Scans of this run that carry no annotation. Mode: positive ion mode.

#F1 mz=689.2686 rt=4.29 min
497.179 | 0.121
556.199 | 0.146
557.199 | 0.130
630.226 | 0.112
643.244 | 0.070
644.241 | 0.070
657.254 | 0.488
658.262 | 1.000
659.264 | 0.528
660.262 | 0.218
661.271 | 0.086
671.272 | 0.541
672.277 | 0.254
673.273 | 0.157

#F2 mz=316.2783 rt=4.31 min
91.053 | 0.278
93.069 | 0.223
95.084 | 0.396
97.063 | 0.116
107.083 | 0.117
109.100 | 0.267
135.117 | 0.135
136.111 | 0.107
250.251 | 0.138
262.249 | 0.329
263.254 | 0.110
280.261 | 1.000
281.268 | 0.158
298.271 | 0.476

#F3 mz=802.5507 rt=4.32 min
280.262 | 0.095
298.271 | 0.148
316.285 | 1.000
317.286 | 0.196

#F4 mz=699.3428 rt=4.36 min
156.037 | 0.073
228.057 | 0.099
277.137 | 0.319
293.053 | 0.067
321.049 | 0.046
347.098 | 0.051
358.165 | 1.000
358.667 | 0.462
359.168 | 0.172
365.107 | 0.092
537.304 | 0.791
538.305 | 0.186
539.307 | 0.048
696.351 | 0.051

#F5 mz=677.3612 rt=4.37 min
109.100 | 0.069
121.100 | 0.081
135.116 | 0.112
149.132 | 0.114
159.116 | 0.068
163.149 | 0.075
173.133 | 0.102
187.148 | 0.076
243.211 | 0.241
261.222 | 1.000
262.225 | 0.178
279.233 | 0.065
335.259 | 0.262
353.269 | 0.202

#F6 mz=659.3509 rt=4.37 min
97.027 | 0.177
109.099 | 0.077
121.099 | 0.076
127.038 | 0.178
135.117 | 0.099
145.048 | 0.112
149.130 | 0.089
183.065 | 0.085
201.076 | 0.101
243.210 | 0.074
261.221 | 0.313
335.259 | 1.000
336.261 | 0.241
479.301 | 0.077

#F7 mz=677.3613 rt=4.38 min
109.100 | 0.089
121.100 | 0.101
135.116 | 0.126
147.115 | 0.076
149.132 | 0.135
159.116 | 0.079
163.148 | 0.082
173.132 | 0.115
187.148 | 0.083
243.210 | 0.226
261.221 | 1.000
262.224 | 0.176
335.257 | 0.240
353.269 | 0.176

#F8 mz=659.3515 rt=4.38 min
97.027 | 0.160
107.084 | 0.088
121.100 | 0.137
127.036 | 0.186
135.115 | 0.090
145.049 | 0.159
147.118 | 0.074
159.115 | 0.078
173.133 | 0.075
183.064 | 0.139
201.075 | 0.110
261.221 | 0.330
335.258 | 1.000
336.261 | 0.222

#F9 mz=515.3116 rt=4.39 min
95.084 | 0.155
109.099 | 0.169
121.100 | 0.200
135.116 | 0.286
149.131 | 0.298
159.118 | 0.148
161.133 | 0.152
173.131 | 0.148
187.147 | 0.154
243.210 | 0.167
261.220 | 1.000
262.223 | 0.207
335.258 | 0.154
353.268 | 0.134

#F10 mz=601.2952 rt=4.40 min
98.973 | 0.112
149.007 | 0.121
156.037 | 0.251
158.998 | 0.117
228.047 | 0.184
231.017 | 0.132
277.137 | 0.255
293.055 | 0.313
294.055 | 0.173
311.063 | 0.297
317.179 | 0.160
358.163 | 1.000
358.670 | 0.403
359.170 | 0.139

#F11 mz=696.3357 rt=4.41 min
173.133 | 0.131
237.061 | 0.130
243.214 | 0.199
261.219 | 0.539
277.138 | 0.407
293.050 | 0.159
311.066 | 0.182
335.260 | 0.158
353.270 | 0.190
358.163 | 0.865
358.668 | 0.476
365.108 | 0.196
421.137 | 0.164
537.300 | 1.000

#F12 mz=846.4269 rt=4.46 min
119.085 | 1.000
120.087 | 0.081
129.054 | 0.040
135.079 | 0.411
147.063 | 0.157
281.136 | 0.297
415.212 | 0.752
416.215 | 0.126
417.223 | 0.048
437.192 | 0.091

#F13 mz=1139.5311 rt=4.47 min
109.102 | 0.041
191.000 | 0.085
243.209 | 0.065
261.220 | 0.123
262.223 | 0.048
335.257 | 0.175
561.271 | 1.000
562.273 | 0.286
563.272 | 0.087

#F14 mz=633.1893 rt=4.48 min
198.968 | 0.124
270.959 | 0.071
298.950 | 0.152
331.141 | 0.084
333.151 | 1.000
334.155 | 0.233
335.258 | 0.251
336.971 | 0.108
354.978 | 0.141
371.980 | 0.124
372.988 | 0.309
373.990 | 0.086
374.990 | 0.137
407.195 | 0.138

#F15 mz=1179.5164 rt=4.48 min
230.993 | 0.044
249.006 | 0.052
375.251 | 1.000
376.254 | 0.227
583.253 | 0.076
601.265 | 0.698
602.268 | 0.180
603.270 | 0.051

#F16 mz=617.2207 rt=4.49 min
201.006 | 0.265
246.961 | 0.191
264.970 | 0.595
282.979 | 0.807
283.020 | 0.472
300.991 | 1.000
317.179 | 0.870
318.182 | 0.180
335.188 | 0.377
337.274 | 0.263
357.013 | 0.186
375.025 | 0.189
540.009 | 0.272
557.212 | 0.152

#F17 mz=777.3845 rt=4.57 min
243.111 | 0.384
254.151 | 0.370
293.055 | 0.548
321.053 | 0.630
333.149 | 0.667
335.221 | 0.406
391.240 | 0.530
407.235 | 0.447
437.190 | 0.438
467.188 | 1.000
469.196 | 0.794
551.284 | 0.397
569.239 | 0.466
622.037 | 0.370

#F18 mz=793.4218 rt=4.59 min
423.204 | 0.035
437.197 | 0.040
622.024 | 0.042
711.921 | 0.061
729.925 | 0.041
731.943 | 0.064
793.428 | 1.000

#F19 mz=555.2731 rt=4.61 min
107.079 | 0.075
109.101 | 0.122
121.101 | 0.197
123.117 | 0.075
135.116 | 0.246
137.133 | 0.181
149.131 | 0.209
163.149 | 0.085
219.211 | 0.650
237.177 | 0.071
237.220 | 1.000
238.225 | 0.248
311.257 | 0.715
312.256 | 0.143

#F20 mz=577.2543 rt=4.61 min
159.112 | 0.057
173.134 | 0.058
179.142 | 0.049
187.145 | 0.062
212.980 | 0.045
230.997 | 0.057
243.212 | 0.099
261.220 | 0.240
321.216 | 0.051
339.229 | 0.047
341.050 | 0.082
351.251 | 1.000
352.253 | 0.188
353.266 | 0.059

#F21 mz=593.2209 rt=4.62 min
143.000 | 0.118
201.010 | 0.191
203.026 | 0.110
264.970 | 0.369
282.981 | 0.942
283.981 | 0.166
293.182 | 0.126
300.991 | 1.000
301.985 | 0.145
311.189 | 0.376
329.197 | 0.122
367.212 | 0.267
375.017 | 0.158
465.176 | 0.129

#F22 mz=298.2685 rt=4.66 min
91.052 | 0.211
94.061 | 0.061
95.082 | 0.208
105.069 | 0.172
107.085 | 0.203
112.074 | 0.066
119.084 | 0.077
122.096 | 0.067
133.099 | 0.097
250.252 | 0.454
251.254 | 0.077
262.254 | 0.113
280.261 | 1.000
281.265 | 0.180

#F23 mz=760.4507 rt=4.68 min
129.100 | 0.238
189.006 | 0.254
292.188 | 1.000
293.207 | 0.406
463.317 | 0.203
597.435 | 0.184
677.951 | 0.179
737.903 | 0.214

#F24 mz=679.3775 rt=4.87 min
109.100 | 0.088
123.115 | 0.096
147.116 | 0.094
161.131 | 0.093
163.147 | 0.078
175.147 | 0.073
189.162 | 0.072
245.226 | 0.673
246.230 | 0.133
263.237 | 1.000
264.241 | 0.201
337.273 | 0.564
338.277 | 0.134
622.029 | 0.086

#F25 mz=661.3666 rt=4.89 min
85.023 | 0.146
95.086 | 0.110
97.026 | 0.304
121.101 | 0.114
127.037 | 0.207
145.049 | 0.184
161.131 | 0.136
171.069 | 0.088
175.149 | 0.145
201.076 | 0.204
245.224 | 0.138
263.237 | 0.269
337.273 | 1.000
338.277 | 0.224

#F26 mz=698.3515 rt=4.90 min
91.035 | 0.093
95.086 | 0.101
135.118 | 0.112
149.135 | 0.101
228.051 | 0.180
263.237 | 0.496
264.239 | 0.108
278.147 | 0.167
293.048 | 0.118
337.275 | 0.223
359.173 | 0.500
365.104 | 0.133
539.322 | 1.000
540.320 | 0.088

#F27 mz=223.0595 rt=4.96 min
159.950 | 0.093
162.124 | 0.093
169.036 | 0.136
190.999 | 0.781
191.997 | 0.186
192.997 | 0.199
207.033 | 0.653
208.029 | 0.161
209.013 | 1.000
210.013 | 0.330
211.005 | 0.142

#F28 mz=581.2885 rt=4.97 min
95.084 | 0.087
109.099 | 0.126
123.116 | 0.092
133.101 | 0.088
149.130 | 0.083
161.132 | 0.148
163.148 | 0.121
175.148 | 0.117
189.163 | 0.086
245.225 | 0.592
246.230 | 0.111
263.236 | 1.000
264.239 | 0.162
337.274 | 0.452

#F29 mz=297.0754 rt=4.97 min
207.031 | 0.097
225.045 | 0.335
226.039 | 0.099
227.023 | 0.226
248.987 | 0.132
265.020 | 0.348
267.000 | 0.763
268.003 | 0.270
268.996 | 0.208
281.049 | 0.315
282.051 | 0.112
283.032 | 1.000
284.031 | 0.339
285.029 | 0.109

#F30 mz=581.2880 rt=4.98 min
95.084 | 0.186
109.099 | 0.182
121.100 | 0.162
123.115 | 0.116
135.116 | 0.126
149.132 | 0.117
161.132 | 0.129
163.147 | 0.175
175.147 | 0.146
245.226 | 0.710
246.231 | 0.165
263.237 | 1.000
264.239 | 0.237
337.273 | 0.457

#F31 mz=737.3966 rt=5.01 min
121.100 | 0.034
227.124 | 0.039
269.136 | 0.069
280.223 | 0.035
307.225 | 0.048
333.248 | 0.038
349.245 | 0.038
491.260 | 0.207
492.271 | 0.041
619.258 | 0.043
620.254 | 0.036
719.394 | 0.049
735.378 | 0.042
737.406 | 1.000

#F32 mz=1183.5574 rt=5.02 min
109.101 | 0.047
173.094 | 0.056
337.278 | 0.055
341.044 | 0.057
377.215 | 0.079
377.265 | 1.000
378.270 | 0.145
420.280 | 0.065
585.283 | 0.082
603.280 | 0.713
604.282 | 0.260
605.285 | 0.056
619.238 | 0.066
823.413 | 0.055

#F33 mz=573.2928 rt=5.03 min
98.982 | 0.058
155.010 | 0.173
239.235 | 0.055
261.038 | 0.042
313.273 | 1.000
314.278 | 0.233
335.074 | 0.043

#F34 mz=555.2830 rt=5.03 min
85.097 | 0.055
98.983 | 0.298
109.100 | 0.040
151.147 | 0.056
155.010 | 1.000
156.013 | 0.057
198.971 | 0.044
216.985 | 0.046
239.237 | 0.083
240.239 | 0.045
243.022 | 0.069
313.273 | 0.489
314.278 | 0.064
393.245 | 0.085

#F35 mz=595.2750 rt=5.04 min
176.994 | 0.173
195.003 | 0.102
203.051 | 0.141
265.012 | 0.485
283.020 | 0.976
284.026 | 0.153
313.272 | 1.000
314.278 | 0.219
315.278 | 0.120
353.266 | 0.102
357.057 | 0.146
415.224 | 0.699
416.227 | 0.214
433.228 | 0.309

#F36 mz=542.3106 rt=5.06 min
86.094 | 0.073
104.106 | 0.086
109.100 | 0.142
121.098 | 0.081
146.981 | 1.000
184.070 | 0.099
187.041 | 0.067
237.114 | 0.071
337.272 | 0.804
338.275 | 0.226
339.284 | 0.073
359.255 | 0.248
483.249 | 0.484
484.256 | 0.130

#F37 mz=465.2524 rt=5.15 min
98.984 | 0.344
111.114 | 0.062
121.108 | 0.047
135.120 | 0.056
136.998 | 0.053
155.010 | 1.000
229.051 | 0.043
237.220 | 0.150
311.258 | 0.338
312.260 | 0.118
313.259 | 0.049
325.278 | 0.043
447.252 | 0.048

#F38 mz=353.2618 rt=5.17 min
93.068 | 0.456
95.083 | 0.376
105.068 | 0.384
107.084 | 0.587
109.101 | 0.534
121.100 | 0.595
131.084 | 0.555
133.098 | 0.372
135.116 | 0.674
145.100 | 0.404
149.132 | 0.629
159.116 | 0.356
173.130 | 0.383
261.220 | 1.000

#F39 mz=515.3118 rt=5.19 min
95.084 | 0.233
107.084 | 0.192
109.099 | 0.196
121.100 | 0.267
131.084 | 0.164
135.116 | 0.271
147.116 | 0.144
149.132 | 0.271
159.116 | 0.197
173.132 | 0.203
243.210 | 0.240
261.221 | 1.000
262.224 | 0.172
335.259 | 0.168

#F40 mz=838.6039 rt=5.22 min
114.088 | 0.379
147.116 | 0.260
161.132 | 0.483
162.143 | 0.160
173.135 | 0.163
255.210 | 1.000
261.232 | 0.213
307.234 | 0.165
335.248 | 0.187
349.239 | 0.214
598.425 | 0.157
598.454 | 0.166
599.448 | 0.169
761.529 | 0.166

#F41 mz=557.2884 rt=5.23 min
95.084 | 0.108
109.100 | 0.141
123.115 | 0.062
191.000 | 0.047
221.226 | 0.053
239.236 | 0.555
240.239 | 0.110
257.247 | 0.153
313.273 | 1.000
314.276 | 0.236

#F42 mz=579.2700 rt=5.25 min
230.991 | 0.106
249.003 | 0.140
341.048 | 0.071
353.265 | 1.000
354.269 | 0.234

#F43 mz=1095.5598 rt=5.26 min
191.000 | 0.062
239.236 | 0.291
313.273 | 0.110
539.288 | 1.000
540.290 | 0.235
541.288 | 0.081

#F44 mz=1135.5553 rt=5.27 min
230.992 | 0.043
341.053 | 0.041
353.265 | 0.925
354.269 | 0.183
561.267 | 0.042
579.279 | 1.000
580.284 | 0.244
581.281 | 0.104

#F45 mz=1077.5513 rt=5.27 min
184.072 | 0.133
190.999 | 0.099
239.235 | 0.258
313.274 | 0.209
520.339 | 0.173
521.345 | 0.080
539.289 | 1.000
540.292 | 0.233
541.295 | 0.045

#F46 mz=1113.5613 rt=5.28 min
239.237 | 0.529
240.240 | 0.075
257.246 | 0.058
313.273 | 1.000
314.278 | 0.178
331.283 | 0.393
332.287 | 0.105
539.287 | 0.100

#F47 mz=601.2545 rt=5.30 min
157.099 | 0.283
163.112 | 0.225
167.103 | 0.222
181.127 | 0.202
233.155 | 0.326
269.964 | 0.194
270.986 | 1.000
286.970 | 0.224
300.989 | 0.231
339.287 | 0.200
343.024 | 0.202
595.243 | 0.188
598.254 | 0.222
599.246 | 0.263

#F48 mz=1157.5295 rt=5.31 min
595.240 | 0.122
596.250 | 0.095
597.246 | 0.172
598.251 | 0.060
601.262 | 1.000
602.267 | 0.274
603.265 | 0.084

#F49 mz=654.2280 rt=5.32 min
198.965 | 0.195
280.942 | 0.220
298.952 | 0.215
312.964 | 0.104
313.271 | 1.000
314.275 | 0.265
336.966 | 0.166
347.188 | 0.125
371.984 | 0.187
372.988 | 0.487
374.990 | 0.395
376.981 | 0.156
414.335 | 0.142
611.222 | 0.192

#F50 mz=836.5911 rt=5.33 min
114.088 | 0.059
128.113 | 0.024
135.117 | 0.027
147.114 | 0.029
157.100 | 0.034
161.131 | 0.022
197.135 | 0.026
253.194 | 0.203
254.196 | 0.064
261.223 | 0.029
262.231 | 0.022
818.587 | 0.053
819.600 | 0.062
836.603 | 1.000

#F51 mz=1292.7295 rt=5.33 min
144.134 | 0.129
145.047 | 0.140
168.141 | 0.112
253.195 | 0.562
254.203 | 0.146
261.226 | 0.219
271.206 | 0.098
303.239 | 0.116
396.326 | 1.000
397.326 | 0.495
414.337 | 0.503
415.332 | 0.174
836.605 | 0.251
837.607 | 0.143

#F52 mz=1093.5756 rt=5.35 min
191.000 | 0.080
209.012 | 0.055
239.237 | 0.323
240.239 | 0.050
313.273 | 0.125
537.302 | 0.530
538.308 | 0.136
539.288 | 1.000
540.292 | 0.173
541.288 | 0.047

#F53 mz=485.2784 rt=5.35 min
98.985 | 0.059
155.005 | 0.049
239.236 | 0.053
257.255 | 0.045
311.257 | 0.149
313.273 | 1.000
314.278 | 0.261
315.278 | 0.062

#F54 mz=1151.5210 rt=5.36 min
595.246 | 1.000
596.250 | 0.287
597.249 | 0.103
613.256 | 0.148

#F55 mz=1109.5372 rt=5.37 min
239.238 | 0.088
313.274 | 0.099
331.283 | 0.068
553.279 | 0.049
595.247 | 1.000
596.248 | 0.304
597.247 | 0.084
613.254 | 0.098

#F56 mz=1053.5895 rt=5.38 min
239.235 | 0.061
537.303 | 1.000
538.308 | 0.337
539.291 | 0.178
540.289 | 0.046

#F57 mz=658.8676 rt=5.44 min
145.101 | 0.185
147.116 | 0.255
161.132 | 0.599
162.134 | 0.165
255.212 | 0.300
313.272 | 0.199
416.353 | 1.000
417.361 | 0.381
479.141 | 0.204
587.304 | 0.282
587.816 | 0.307
601.259 | 0.210
649.880 | 0.490
650.376 | 0.358

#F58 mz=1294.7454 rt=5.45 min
145.052 | 0.164
255.211 | 0.546
261.220 | 0.156
273.223 | 0.187
369.241 | 0.113
387.249 | 0.117
398.342 | 0.491
405.258 | 0.259
416.353 | 1.000
417.353 | 0.283
423.275 | 0.304
424.270 | 0.131
838.620 | 0.356
839.628 | 0.215

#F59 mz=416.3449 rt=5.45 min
107.086 | 0.087
124.111 | 0.108
133.099 | 0.080
145.100 | 0.094
147.115 | 0.134
159.116 | 0.124
161.132 | 1.000
162.134 | 0.185
255.211 | 0.650
256.216 | 0.097
273.221 | 0.991
274.225 | 0.103
398.341 | 0.599
399.348 | 0.210

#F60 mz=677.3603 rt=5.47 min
109.104 | 0.051
284.125 | 0.041
307.218 | 0.045
313.277 | 0.043
321.048 | 0.044
333.147 | 0.046
347.097 | 0.054
347.168 | 0.073
347.674 | 0.050
416.351 | 0.212
515.319 | 1.000
516.324 | 0.276

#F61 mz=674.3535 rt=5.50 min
109.100 | 0.237
239.236 | 0.194
240.245 | 0.120
257.238 | 0.110
259.201 | 0.096
266.145 | 0.172
305.220 | 0.094
313.270 | 0.309
515.319 | 1.000
516.318 | 0.099
595.243 | 0.135
638.404 | 0.099

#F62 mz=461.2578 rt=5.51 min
95.084 | 0.128
98.983 | 0.066
105.064 | 0.069
107.084 | 0.093
109.100 | 0.087
121.100 | 0.101
127.016 | 0.110
135.118 | 0.121
147.115 | 0.102
155.013 | 0.111
183.040 | 0.155
261.217 | 0.121
335.260 | 1.000
336.261 | 0.208

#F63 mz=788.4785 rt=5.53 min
93.069 | 0.381
145.103 | 0.324
184.076 | 1.000
185.075 | 0.385
195.112 | 0.344
215.145 | 0.352
223.091 | 0.340
292.181 | 0.470
293.204 | 0.369
335.257 | 0.490
416.160 | 0.445
500.228 | 0.332
622.018 | 0.397
695.392 | 0.312

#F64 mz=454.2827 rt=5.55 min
98.983 | 0.049
155.013 | 0.067
159.120 | 0.044
239.238 | 0.058
260.178 | 0.046
282.275 | 0.175
283.284 | 0.049
313.192 | 0.067
313.274 | 1.000
314.276 | 0.313

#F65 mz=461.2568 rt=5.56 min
93.070 | 0.177
95.081 | 0.175
98.983 | 0.224
107.085 | 0.088
109.099 | 0.111
119.083 | 0.090
121.100 | 0.161
127.014 | 0.181
135.116 | 0.225
155.010 | 0.123
183.040 | 0.127
261.221 | 0.103
335.257 | 1.000
336.260 | 0.207

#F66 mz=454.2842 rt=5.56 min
95.084 | 0.058
155.007 | 0.048
239.237 | 0.051
282.278 | 0.163
313.273 | 1.000
314.278 | 0.188

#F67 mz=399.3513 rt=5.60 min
115.960 | 0.220
116.970 | 0.047
117.958 | 0.125
131.977 | 0.050
133.972 | 0.117
148.965 | 0.071
259.085 | 0.045
271.934 | 0.052
296.295 | 1.000
297.295 | 0.187
298.969 | 0.071
329.951 | 0.048
339.222 | 0.108
393.969 | 0.065

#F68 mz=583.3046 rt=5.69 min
97.099 | 0.111
107.083 | 0.118
109.101 | 0.113
121.101 | 0.150
135.115 | 0.179
149.130 | 0.106
163.149 | 0.097
247.242 | 0.467
248.241 | 0.100
265.254 | 1.000
266.254 | 0.218
339.289 | 0.468
340.290 | 0.193
558.010 | 0.150

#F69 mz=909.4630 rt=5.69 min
104.103 | 0.257
267.155 | 0.176
285.046 | 0.174
286.116 | 0.174
335.261 | 0.244
336.258 | 0.323
417.351 | 0.211
437.191 | 0.180
584.410 | 0.185
631.252 | 0.477
681.343 | 1.000
682.350 | 0.358
747.450 | 0.284

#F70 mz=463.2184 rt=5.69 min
98.983 | 0.322
101.020 | 0.088
119.078 | 0.116
127.013 | 0.273
149.132 | 0.132
155.013 | 0.203
183.036 | 0.105
187.145 | 0.096
203.057 | 0.090
249.078 | 0.147
267.092 | 0.306
285.098 | 1.000
335.256 | 0.348
435.156 | 0.114

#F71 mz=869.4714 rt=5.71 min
147.116 | 0.121
193.121 | 0.521
211.133 | 0.538
261.220 | 0.294
267.156 | 0.111
285.171 | 0.357
335.257 | 1.000
336.255 | 0.281
429.213 | 0.213
527.375 | 0.149
545.384 | 0.812
546.385 | 0.321
689.418 | 0.215
690.434 | 0.117

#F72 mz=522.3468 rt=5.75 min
125.000 | 0.123
184.073 | 1.000
185.079 | 0.101

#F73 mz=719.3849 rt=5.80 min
97.026 | 0.153
129.069 | 0.129
251.126 | 0.236
307.226 | 0.240
308.234 | 0.158
341.205 | 0.134
421.186 | 0.171
469.212 | 0.533
471.204 | 0.153
491.213 | 0.152
491.264 | 1.000
492.268 | 0.331
493.263 | 0.143
717.379 | 0.418

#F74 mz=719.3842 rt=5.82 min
91.037 | 0.043
121.099 | 0.055
147.113 | 0.047
243.080 | 0.050
251.124 | 0.071
285.103 | 0.074
307.229 | 0.115
469.204 | 0.466
469.276 | 0.061
470.213 | 0.130
491.261 | 1.000
492.264 | 0.353
493.264 | 0.088
557.346 | 0.067

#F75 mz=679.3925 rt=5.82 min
121.100 | 0.120
193.121 | 0.581
211.133 | 0.817
212.135 | 0.132
215.179 | 0.150
267.159 | 0.176
285.102 | 0.159
285.171 | 0.233
307.227 | 1.000
308.229 | 0.149
429.215 | 0.128
517.354 | 0.366
518.358 | 0.124
661.403 | 0.107

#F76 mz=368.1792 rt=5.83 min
145.102 | 0.040
167.039 | 0.052
203.058 | 0.067
219.070 | 0.041
249.079 | 0.233
267.088 | 0.539
268.092 | 0.124
285.101 | 1.000
286.104 | 0.139
289.094 | 0.042
303.113 | 0.050
357.226 | 0.052

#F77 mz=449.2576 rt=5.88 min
95.085 | 0.106
107.083 | 0.053
109.100 | 0.135
112.998 | 0.412
121.100 | 0.073
133.100 | 0.054
135.116 | 0.054
147.115 | 0.083
169.026 | 0.193
175.149 | 0.075
187.035 | 0.093
263.235 | 0.121
337.274 | 1.000
338.277 | 0.221

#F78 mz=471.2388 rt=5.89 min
81.067 | 0.108
109.100 | 0.111
123.112 | 0.075
134.980 | 0.702
137.131 | 0.068
149.132 | 0.071
161.129 | 0.077
189.000 | 0.068
209.014 | 0.119
242.998 | 0.062
337.200 | 0.081
337.274 | 1.000
338.274 | 0.248
471.244 | 0.267

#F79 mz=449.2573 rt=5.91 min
95.083 | 0.172
107.083 | 0.064
109.099 | 0.121
112.998 | 0.375
121.099 | 0.075
123.114 | 0.051
133.100 | 0.088
161.132 | 0.052
169.026 | 0.212
175.148 | 0.062
187.039 | 0.051
263.236 | 0.070
337.273 | 1.000
338.276 | 0.262

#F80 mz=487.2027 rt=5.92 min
150.948 | 0.308
168.956 | 0.607
186.967 | 0.420
204.979 | 1.000
224.981 | 0.284
242.999 | 0.512
319.194 | 0.391
337.207 | 0.653
401.160 | 0.258
413.171 | 0.211
431.185 | 0.185
455.190 | 0.211
469.198 | 0.180
473.199 | 0.429

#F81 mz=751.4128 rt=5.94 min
107.045 | 0.050
121.064 | 0.040
161.972 | 0.044
283.150 | 0.093
304.104 | 0.041
339.140 | 0.110
340.141 | 0.060
397.339 | 0.042
491.265 | 0.170
492.278 | 0.053
501.234 | 0.098
749.398 | 0.061
751.419 | 1.000

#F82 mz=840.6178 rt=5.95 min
114.090 | 0.301
119.086 | 0.500
144.145 | 0.284
161.134 | 0.702
255.209 | 1.000
256.218 | 0.227
259.101 | 0.241
398.340 | 0.480
434.175 | 0.233
493.233 | 0.241
666.414 | 0.227
721.364 | 0.222

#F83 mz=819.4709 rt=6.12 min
135.114 | 0.254
233.154 | 0.314
275.206 | 0.288
307.230 | 0.271
351.210 | 0.414
463.145 | 0.273
491.264 | 1.000
492.275 | 0.380
507.296 | 0.262
570.291 | 0.226
640.463 | 0.363
816.635 | 0.763
817.471 | 0.770
817.646 | 0.435

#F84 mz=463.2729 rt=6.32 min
95.084 | 0.136
98.983 | 0.085
105.067 | 0.041
109.098 | 0.085
121.100 | 0.051
123.117 | 0.059
127.014 | 0.124
133.101 | 0.064
155.009 | 0.098
161.132 | 0.042
183.041 | 0.089
263.235 | 0.070
337.272 | 1.000
338.278 | 0.198

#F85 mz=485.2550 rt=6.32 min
97.102 | 0.067
105.068 | 0.101
109.099 | 0.123
119.087 | 0.060
147.116 | 0.096
148.996 | 1.000
149.998 | 0.067
218.996 | 0.058
223.037 | 0.096
337.272 | 0.805
338.281 | 0.210
359.257 | 0.108
377.265 | 0.078
485.261 | 0.316

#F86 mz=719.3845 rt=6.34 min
127.039 | 0.083
171.118 | 0.090
259.202 | 0.184
281.172 | 0.153
337.272 | 0.080
441.170 | 0.934
442.176 | 0.182
443.178 | 0.099
469.201 | 0.113
491.257 | 0.364
492.258 | 0.137
519.292 | 0.508
520.290 | 0.127
717.381 | 1.000

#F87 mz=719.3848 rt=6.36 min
249.110 | 0.092
441.171 | 0.134
442.177 | 0.034
467.187 | 0.059
469.208 | 0.035
491.260 | 0.265
492.261 | 0.059
519.290 | 0.077
717.382 | 0.765
719.395 | 1.000

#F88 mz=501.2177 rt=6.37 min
164.960 | 0.362
182.972 | 0.366
200.984 | 0.333
218.993 | 0.998
239.001 | 0.202
257.008 | 0.599
275.017 | 0.190
319.192 | 0.214
337.202 | 1.000
338.206 | 0.184
427.189 | 0.150
455.187 | 0.137
473.194 | 0.261
483.214 | 0.191

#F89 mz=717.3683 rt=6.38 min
133.102 | 0.111
233.194 | 0.120
249.108 | 0.800
251.123 | 0.166
307.228 | 0.148
337.273 | 0.118
441.182 | 0.159
467.184 | 0.381
468.189 | 0.124
469.198 | 0.119
469.220 | 0.138
491.262 | 1.000
492.267 | 0.264
519.277 | 0.108

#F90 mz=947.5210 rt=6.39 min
148.996 | 0.240
337.273 | 0.116
338.273 | 0.055
485.262 | 1.000
486.266 | 0.202

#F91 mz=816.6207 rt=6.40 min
114.092 | 0.357
159.117 | 0.129
161.128 | 0.264
239.238 | 0.240
240.238 | 0.168
255.209 | 1.000
256.216 | 0.182
273.223 | 0.140
335.258 | 0.193
337.276 | 0.155
401.292 | 0.212
633.393 | 0.140
673.505 | 0.140
798.624 | 0.437

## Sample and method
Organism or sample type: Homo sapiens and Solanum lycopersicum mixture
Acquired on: maXis
Material: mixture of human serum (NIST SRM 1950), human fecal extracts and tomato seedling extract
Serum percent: 0
Extract: 70/30 methanol/water, SPE Oasis HLB
Title: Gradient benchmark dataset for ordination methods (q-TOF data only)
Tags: Non targeted LC-MS/MS, metabolomics, Benchmarking dataset, Gradient benchmarking dataset, Pyramid benchmarking dataset
